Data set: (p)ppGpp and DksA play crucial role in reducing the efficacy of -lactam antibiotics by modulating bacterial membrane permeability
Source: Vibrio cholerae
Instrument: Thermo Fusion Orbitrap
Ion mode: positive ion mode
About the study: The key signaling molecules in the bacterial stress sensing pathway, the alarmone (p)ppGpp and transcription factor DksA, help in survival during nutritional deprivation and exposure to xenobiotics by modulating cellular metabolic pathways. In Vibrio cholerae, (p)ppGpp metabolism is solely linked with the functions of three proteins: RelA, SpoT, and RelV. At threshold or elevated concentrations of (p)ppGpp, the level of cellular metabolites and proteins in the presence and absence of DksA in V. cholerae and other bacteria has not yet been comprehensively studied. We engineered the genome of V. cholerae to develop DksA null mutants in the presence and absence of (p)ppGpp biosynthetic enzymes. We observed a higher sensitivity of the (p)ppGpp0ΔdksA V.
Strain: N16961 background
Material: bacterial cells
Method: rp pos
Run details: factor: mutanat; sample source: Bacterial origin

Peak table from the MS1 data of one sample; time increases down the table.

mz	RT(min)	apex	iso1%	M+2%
151.9746	6.75	5.5e3	-	-
137.0596	6.75	4.8e3	-	-
154.9557	6.75	4.2e3	-	-
201.1122	6.75	3.9e3	-	-
181.0288	6.77	1.8e4	-	-
125.0598	6.77	1.4e4	-	-
565.3324	6.77	1.0e4	-	-
165.0522	6.77	9.8e3	-	-
116.1071	6.77	6.8e3	-	-
229.1799	6.77	6.7e3	-	-
341.2664	6.77	5.3e3	-	-
183.0629	6.77	4.3e3	-	-
241.9540	6.77	3.7e3	-	-
359.3157	6.80	5.9e3	-	-
151.0753	6.80	5.8e3	-	-
177.0071	6.80	5.1e3	-	-
181.0859	6.80	3.9e3	-	-
165.0910	6.83	1.5e4	-	-
171.0993	6.83	1.4e4	-	-
392.2181	6.83	1.2e4	-	-
181.0407	6.83	8.7e3	-	-
118.0945	6.83	4.8e3	-	-
203.1431	6.83	4.1e3	-	-
150.0059	6.83	3.9e3	-	-
217.1071	6.86	8.3e3	-	-
115.0387	6.86	5.5e3	-	-
209.0785	6.86	5.5e3	-	-
197.1172	6.86	5.2e3	-	-
134.0380	6.86	5.0e3	-	-
306.2429	6.86	4.9e3	-	-
74.0602	6.89	1.5e4	-	-
346.1974	6.89	8.5e3	-	-
302.2075	6.89	6.3e3	-	-
253.2526	6.89	5.5e3	-	-
227.2370	6.89	4.5e3	-	-
186.1570	6.89	3.9e3	-	-
81.0172	6.89	3.9e3	-	-
100.0839	6.89	3.4e3	-	-
657.3929	6.92	2.3e4	-	-
404.1267	6.92	1.1e4	-	-
191.1431	6.92	3.8e3	-	-
196.0028	6.92	3.8e3	-	-
328.2232	6.95	9.7e3	-	-
158.0812	6.95	4.9e3	-	-
141.0659	6.95	4.6e3	-	-
103.0062	6.95	3.4e3	-	-
371.2277	6.98	2.8e4	-	-
148.9758	6.98	2.4e4	-	-
135.0441	6.98	1.4e4	-	-
289.2738	6.98	1.4e4	-	-
157.0261	6.98	6.4e3	-	-
151.0744	6.98	6.0e3	-	-
153.0528	6.98	5.4e3	-	-
195.0630	6.98	5.2e3	-	-
129.0659	6.98	4.6e3	-	-
144.9809	6.98	4.1e3	-	-
193.0288	6.98	3.8e3	-	-
150.0156	6.98	3.3e3	-	-
173.0809	7.01	6.8e3	-	-
243.2319	7.01	5.6e3	-	-
129.0539	7.01	5.5e3	-	-
243.1955	7.01	5.0e3	-	-
263.2493	7.01	4.4e3	-	-
257.2112	7.01	4.3e3	-	-
255.1956	7.04	5.9e3	-	-
207.0992	7.04	5.0e3	-	-
153.0911	7.07	1.1e4	-	-
208.1777	7.07	6.8e3	-	-
280.0967	7.07	5.1e3	-	-
142.9494	7.07	5.0e3	-	-
455.4073	7.10	1.0e4	-	-
167.0680	7.10	7.4e3	-	-
481.9250	7.10	6.1e3	-	-
139.1392	7.10	4.7e3	-	-
111.0554	7.10	4.4e3	-	-
158.1257	7.10	4.4e3	-	-
127.0754	7.13	2.9e4	-	-
209.1148	7.13	1.8e4	-	-
169.1222	7.13	1.7e4	-	-
332.2181	7.13	1.4e4	-	-
241.2049	7.13	6.9e3	-	-
520.1393	7.13	5.2e3	-	-
144.1101	7.13	4.3e3	-	-
248.9674	7.13	4.0e3	-	-
340.2596	7.16	2.4e4	-	-
362.2415	7.16	2.2e4	-	-
670.0008	7.16	1.9e4	-	-
501.2529	7.16	1.6e4	-	-
372.2185	7.16	1.4e4	-	-
226.0976	7.16	3.9e3	-	-
71.9520	7.16	3.3e3	-	-
185.1536	7.19	2.5e4	-	-
318.1813	7.19	2.4e4	-	-
212.0530	7.19	5.7e3	-	-
137.0595	7.19	5.5e3	-	-
175.1112	7.19	4.9e3	-	-
168.0080	7.19	4.4e3	-	-
134.9587	7.19	3.4e3	-	-
382.1949	7.22	2.2e4	-	-
171.1016	7.22	1.1e4	-	-
576.2698	7.22	8.0e3	-	-
169.0859	7.22	7.5e3	-	-
153.0069	7.22	4.6e3	-	-
251.2006	7.22	4.5e3	-	-
345.1950	7.22	4.2e3	-	-
138.9895	7.22	4.0e3	-	-
164.1363	7.22	3.5e3	-	-
167.1066	7.25	1.6e4	-	-
236.6783	7.25	1.1e4	-	-
235.0941	7.25	1.0e4	-	-
216.1288	7.25	6.6e3	-	-
151.0753	7.25	6.1e3	-	-
174.1125	7.25	5.4e3	-	-
251.2370	7.25	4.8e3	-	-
199.0965	7.25	4.2e3	-	-
392.2878	7.25	3.8e3	-	-
279.1703	7.28	2.4e4	-	-
153.0910	7.28	1.1e4	-	-
332.2796	7.28	4.0e3	-	-
356.0693	7.28	4.0e3	-	-
115.0384	7.31	4.4e3	-	-
103.0063	7.31	4.3e3	-	-
77.0599	7.31	3.9e3	-	-
218.1832	7.31	3.8e3	-	-
100.0395	7.31	3.1e3	-	-
187.0713	7.34	4.8e3	-	-
179.1047	7.34	3.9e3	-	-
352.2823	7.34	3.4e3	-	-
477.1464	7.37	3.0e4	-	-
148.9757	7.37	1.9e4	-	-
271.1693	7.37	4.9e3	-	-
171.1015	7.40	1.0e4	-	-
215.1431	7.40	5.7e3	-	-
211.2057	7.40	4.8e3	-	-
172.9786	7.40	4.7e3	-	-
250.1034	7.40	4.4e3	-	-
330.2387	7.42	1.9e4	-	-
169.0850	7.42	7.8e3	-	-
225.1105	7.42	6.5e3	-	-
242.2196	7.42	5.6e3	-	-
243.1955	7.42	4.6e3	-	-
257.2112	7.42	4.1e3	-	-
207.2107	7.42	3.5e3	-	-
162.9914	7.45	3.6e4	-	-
127.0347	7.45	3.6e4	-	-
167.1066	7.45	1.6e4	-	-
205.0859	7.45	1.6e4	-	-
120.0198	7.45	1.0e4	-	-
112.1203	7.45	8.6e3	-	-
247.0941	7.45	6.2e3	-	-
151.9746	7.45	5.9e3	-	-
241.1799	7.45	5.0e3	-	-
459.2800	7.48	2.9e4	-	-
217.1071	7.48	2.1e4	-	-
129.0911	7.48	1.8e4	-	-
217.0471	7.48	1.1e4	-	-
279.1203	7.48	1.1e4	-	-
118.0500	7.48	7.8e3	-	-
129.0542	7.48	6.0e3	-	-
195.0648	7.48	5.9e3	-	-
192.9444	7.48	5.4e3	-	-
265.1046	7.48	5.0e3	-	-
145.0496	7.48	5.0e3	-	-
225.1464	7.48	3.5e3	-	-
615.9712	7.51	2.8e4	-	-
148.9758	7.51	2.0e4	-	-
213.0733	7.51	1.2e4	-	-
182.0811	7.51	1.1e4	-	-
143.0703	7.51	1.1e4	-	-
279.1703	7.51	9.3e3	-	-
81.0530	7.51	6.3e3	-	-
136.0758	7.51	6.2e3	-	-
95.0605	7.51	5.4e3	-	-
277.9221	7.51	5.0e3	-	-
150.0156	7.51	4.7e3	-	-
181.0859	7.51	3.7e3	-	-
129.0660	7.51	3.4e3	-	-
195.1228	7.54	6.2e3	-	-
393.2976	7.54	5.7e3	-	-
134.0380	7.54	5.0e3	-	-
112.0758	7.54	4.8e3	-	-
213.1122	7.54	4.3e3	-	-
229.1436	7.54	3.7e3	-	-
550.3218	7.57	1.4e4	-	-
191.0679	7.57	1.1e4	-	-
299.0619	7.57	5.2e3	-	-
428.3817	7.57	5.0e3	-	-
207.1359	7.57	4.5e3	-	-
207.1591	7.57	4.4e3	-	-
179.1061	7.57	4.1e3	-	-
250.2014	7.60	4.7e3	-	-
285.1911	7.63	1.7e4	-	-
342.2388	7.63	1.4e4	-	-
360.2130	7.63	1.2e4	-	-
132.0656	7.63	8.4e3	-	-
175.0730	7.63	6.0e3	-	-
143.9969	7.63	5.5e3	-	-
104.0788	7.63	4.5e3	-	-
223.8841	7.63	4.1e3	-	-
141.0909	7.66	1.4e4	-	-
313.2141	7.66	6.1e3	-	-
173.9848	7.66	5.4e3	-	-
281.2474	7.66	5.2e3	-	-
193.1223	7.66	5.0e3	-	-
345.1950	7.66	4.4e3	-	-
217.1435	7.66	3.4e3	-	-
141.0540	7.66	3.4e3	-	-
205.0858	7.69	1.3e4	-	-
178.0355	7.69	5.0e3	-	-
137.0767	7.69	4.9e3	-	-
148.9757	7.72	2.0e4	-	-
697.3404	7.72	1.8e4	-	-
187.0965	7.72	6.4e3	-	-
218.1832	7.72	3.9e3	-	-
194.1176	7.75	2.3e4	-	-
113.0190	7.75	7.2e3	-	-
102.0093	7.75	5.0e3	-	-
594.1586	7.75	5.0e3	-	-
212.0530	7.75	4.6e3	-	-
192.0084	7.75	4.3e3	-	-
183.0628	7.78	3.2e4	-	-
197.0784	7.78	3.1e4	-	-
547.3325	7.78	3.1e4	-	-
157.0859	7.78	1.0e4	-	-
205.0119	7.78	9.8e3	-	-
123.0034	7.78	9.6e3	-	-
421.3222	7.78	7.7e3	-	-
175.0965	7.78	5.8e3	-	-
161.0961	7.78	5.2e3	-	-
171.0628	7.78	4.7e3	-	-
152.0165	7.78	4.1e3	-	-
108.0809	7.78	3.5e3	-	-
475.3255	7.81	3.3e4	-	-
453.3437	7.81	3.2e4	-	-
167.1066	7.81	1.6e4	-	-
203.1642	7.81	7.1e3	-	-
250.9031	7.81	6.8e3	-	-
128.1071	7.81	6.8e3	-	-
219.0276	7.81	5.3e3	-	-
308.8618	7.81	4.1e3	-	-
177.1122	7.84	2.4e4	-	-
374.2285	7.84	2.0e4	-	-
662.9137	7.84	8.7e3	-	-
163.1118	7.84	4.9e3	-	-
344.2545	7.87	3.6e4	-	-
238.0711	7.87	2.1e4	-	-
131.1067	7.87	1.1e4	-	-
165.9255	7.87	5.1e3	-	-
118.0945	7.87	3.4e3	-	-
613.3407	7.90	2.8e4	-	-
608.3854	7.90	2.8e4	-	-
218.0280	7.90	1.5e4	-	-
122.0094	7.90	9.2e3	-	-
203.1431	7.90	4.2e3	-	-
145.0496	7.90	3.7e3	-	-
195.0628	7.93	1.7e4	-	-
193.0835	7.93	1.6e4	-	-
205.0472	7.93	1.3e4	-	-
171.1014	7.93	1.1e4	-	-
185.1173	7.93	9.9e3	-	-
88.0839	7.93	7.7e3	-	-
137.0596	7.93	5.6e3	-	-
117.1024	7.93	5.2e3	-	-
207.0992	7.96	2.6e4	-	-
659.7251	7.96	2.4e4	76	-
167.1067	7.96	2.2e4	-	-
181.0836	7.96	1.4e4	-	-
189.0886	7.96	7.0e3	-	-
144.9809	7.96	6.2e3	-	-
823.0407	7.99	3.2e4	87	-
247.0942	7.99	1.5e4	-	-
378.2390	7.99	1.4e4	-	-
271.1178	7.99	1.3e4	-	-
134.0380	7.99	6.6e3	-	-
256.0792	7.99	6.6e3	-	-
387.0899	7.99	6.5e3	-	-
226.1591	7.99	5.7e3	-	-
151.0751	7.99	5.3e3	-	-
279.2725	7.99	4.4e3	-	-
271.2632	7.99	4.1e3	-	-
141.0910	8.02	2.2e4	-	-
293.0997	8.02	1.1e4	-	-
88.9911	8.02	9.7e3	-	-
329.1572	8.02	7.8e3	-	-
144.9482	8.02	4.7e3	-	-
148.9758	8.05	2.0e4	-	-
191.1043	8.05	1.7e4	-	-
163.0730	8.05	5.1e3	-	-
359.7135	8.08	1.8e4	-	-
347.2041	8.08	1.6e4	-	-
867.0542	8.08	1.4e4	-	-
358.2701	8.08	8.3e3	-	-
172.9787	8.08	7.7e3	-	-
155.0295	8.10	2.9e4	-	-
141.0139	8.10	1.7e4	-	-
149.0962	8.10	1.6e4	-	-
153.0536	8.10	9.9e3	-	-
259.2268	8.10	8.1e3	-	-
306.2428	8.10	4.5e3	-	-
187.0714	8.10	4.3e3	-	-
167.0227	8.10	4.0e3	-	-
299.1491	8.13	2.6e4	-	-
206.0668	8.13	5.3e3	-	-
441.3072	8.16	1.2e4	-	-
227.1279	8.16	7.8e3	-	-
143.9969	8.16	7.2e3	-	-
158.0125	8.16	6.3e3	-	-
319.1417	8.16	4.8e3	-	-
174.9756	8.16	4.6e3	-	-
108.0809	8.16	4.4e3	-	-
164.1046	8.19	1.9e4	-	-
244.2272	8.19	1.8e4	-	-
225.1824	8.19	1.2e4	-	-
199.1324	8.19	1.0e4	-	-
359.2106	8.19	7.9e3	-	-
136.1050	8.19	6.5e3	-	-
129.0545	8.19	5.6e3	-	-
317.2437	8.19	5.5e3	-	-
153.0071	8.19	5.5e3	-	-
269.1360	8.19	4.8e3	-	-
205.0836	8.22	1.5e4	-	-
183.1016	8.22	1.4e4	-	-
567.2989	8.22	1.1e4	-	-
223.0967	8.22	4.4e3	-	-
247.0853	8.25	2.7e4	-	-
229.0505	8.25	2.4e4	-	-
273.1672	8.25	2.2e4	-	-
273.0734	8.25	1.1e4	-	-
205.0472	8.25	1.1e4	-	-
207.0685	8.25	9.0e3	-	-
181.0860	8.25	5.7e3	-	-
128.1071	8.25	5.0e3	-	-
235.0941	8.25	4.6e3	-	-
89.0599	8.28	3.5e4	-	-
180.1595	8.28	2.1e4	-	-
589.3121	8.28	1.5e4	-	-
221.1170	8.28	6.9e3	-	-
104.0788	8.28	6.4e3	-	-
265.1046	8.28	4.7e3	-	-
212.0530	8.28	4.6e3	-	-
123.1169	8.31	3.4e4	-	-
191.1043	8.31	3.3e4	-	-
151.1118	8.31	3.3e4	-	-
223.0940	8.31	2.7e4	-	-
169.1223	8.31	2.6e4	-	-
709.0273	8.31	1.8e4	150	-
133.1012	8.31	1.5e4	-	-
589.3433	8.31	1.3e4	-	-
586.8343	8.31	1.1e4	-	-
608.8474	8.31	1.0e4	-	-
201.1122	8.31	7.9e3	-	-
116.0166	8.31	6.6e3	-	-
71.9520	8.31	4.9e3	-	-
189.1122	8.34	2.2e4	-	-
611.3250	8.34	1.7e4	-	-
107.0857	8.34	1.3e4	-	-
163.0605	8.34	1.2e4	-	-
84.0445	8.34	6.1e3	-	-
93.0700	8.34	5.9e3	-	-
149.1325	8.34	5.3e3	-	-
172.1413	8.34	4.4e3	-	-
217.1435	8.37	3.1e4	-	-
211.1328	8.37	2.8e4	-	-
203.1278	8.37	2.1e4	-	-
630.8604	8.37	1.2e4	-	-
171.1015	8.37	1.2e4	-	-
633.3382	8.37	1.1e4	-	-
219.0991	8.37	5.8e3	-	-
136.0216	8.40	1.9e4	-	-
655.3513	8.40	1.2e4	-	-
652.8737	8.40	1.1e4	-	-
181.0711	8.40	1.1e4	-	-
655.3820	8.40	1.1e4	-	-
209.1173	8.40	9.4e3	-	-
221.1161	8.40	6.5e3	-	-
161.0122	8.40	5.5e3	-	-
195.0992	8.43	2.6e4	-	-
729.3956	8.43	2.5e4	-	-
195.0652	8.43	2.1e4	-	-
306.2639	8.43	1.9e4	-	-
674.8865	8.43	1.3e4	-	-
677.3953	8.43	1.0e4	-	-
185.0804	8.43	8.3e3	-	-
158.9631	8.43	7.5e3	-	-
225.1483	8.43	6.3e3	-	-
172.1332	8.43	6.0e3	-	-
229.1411	8.46	1.8e4	-	-
120.9808	8.46	1.7e4	-	-
166.0355	8.46	1.3e4	-	-
151.0452	8.46	1.2e4	-	-
177.0886	8.46	6.3e3	-	-
88.9686	8.46	6.3e3	-	-
253.1420	8.46	5.6e3	-	-
299.2469	8.46	5.4e3	-	-
195.1016	8.46	5.2e3	-	-
149.9720	8.46	5.2e3	-	-
141.9587	8.49	3.2e4	-	-
104.9635	8.49	2.1e4	-	-
202.0331	8.49	1.5e4	-	-
169.0859	8.49	1.0e4	-	-
